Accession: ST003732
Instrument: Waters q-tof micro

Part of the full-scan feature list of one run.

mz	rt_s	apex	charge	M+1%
791.545	244	9.7e3	-	-
872.543	244	4.5e3	-	-
818.605	244	3.7e3	1	26
676.501	244	3.3e3	1	42
749.528	244	3.0e3	-	-
754.565	244	2.5e3	-	-
728.560	244	2.3e3	-	-
915.571	244	1.9e3	-	-
857.574	244	1.9e3	-	-
890.567	244	1.7e3	-	-
762.513	244	1.5e3	1	34
769.544	244	1.3e3	-	-
686.557	245	3.5e3	1	53
796.596	245	2.5e3	-	-
339.289	245	2.0e3	1	24
831.570	245	1.0e4	-	-
736.588	245	9.9e3	1	40
768.553	245	4.0e3	-	-
668.547	245	3.8e3	1	46
795.515	245	3.0e3	-	-
760.512	245	2.7e3	-	-
742.524	245	2.4e3	-	-
847.606	245	2.4e3	-	-
800.553	245	2.0e3	-	-
557.528	245	2.0e3	-	-
882.578	245	1.5e3	-	-
736.583	245	9.0e3	1	44
556.529	245	5.8e3	1	29
720.576	245	1.9e3	-	-
810.517	245	1.8e3	-	-
846.536	245	7.4e3	1	56
607.392	245	2.5e3	-	-
842.569	245	2.2e3	-	-
161.132	245	1.7e3	-	-
840.616	245	1.7e3	-	-
754.521	246	4.3e3	1	29
692.589	246	2.6e3	-	-
896.542	246	2.3e3	-	-
822.575	246	2.3e3	-	-
831.700	246	1.6e3	-	-
722.581	246	1.5e3	1	47
371.357	246	1.4e3	-	-
709.544	246	1.3e3	-	-
715.510	246	2.5e3	-	-
589.517	246	2.2e3	-	-
761.519	246	1.8e3	-	-
720.538	246	1.7e3	-	-
795.504	246	1.6e3	-	-
899.557	246	1.5e3	-	-
816.563	246	6.0e3	1	50
722.568	246	2.5e3	1	29
808.505	246	2.2e3	-	-
848.535	246	1.4e3	-	-
750.534	246	1.4e3	-	-
831.689	246	1.4e3	-	-
738.540	246	4.0e3	-	-
818.599	246	3.5e3	1	50
715.571	246	2.5e3	-	-
873.546	246	2.2e3	-	-
815.576	246	1.6e3	-	-
820.518	246	5.8e3	-	-
812.542	246	5.1e3	-	-
762.597	246	3.6e3	-	-
338.341	246	3.3e3	-	-
724.517	246	2.4e3	-	-
882.595	246	2.0e3	-	-
763.612	246	1.7e3	-	-
796.511	246	1.5e3	-	-
793.596	247	6.9e3	-	-
708.264	247	6.0e3	1	47
417.159	247	2.6e3	-	-
829.674	247	1.6e3	-	-
824.535	247	1.5e3	-	-
702.507	247	8.9e3	-	-
605.315	247	7.8e3	1	44
786.530	247	4.1e3	-	-
713.553	247	3.1e3	-	-
896.551	247	2.9e3	1	74
623.328	247	1.5e3	-	-
766.528	247	8.3e3	-	-
898.561	247	2.9e3	-	-
622.476	247	1.5e3	-	-
409.381	247	3.9e3	1	38
821.523	247	3.2e3	1	82
710.264	247	2.7e3	-	-
688.522	247	2.3e3	-	-
882.606	247	2.1e3	-	-
834.518	247	1.7e3	-	-
824.569	247	1.3e3	-	-
678.541	247	3.1e3	-	-
191.179	247	2.9e3	-	-
847.541	247	2.9e3	-	-
736.511	248	2.4e3	-	-
751.576	248	1.5e3	-	-
615.533	248	4.8e3	-	-
750.560	248	3.0e3	-	-
847.589	248	2.3e3	1	33
875.570	248	2.2e3	-	-
770.495	248	1.7e3	-	-
775.535	248	1.4e3	-	-
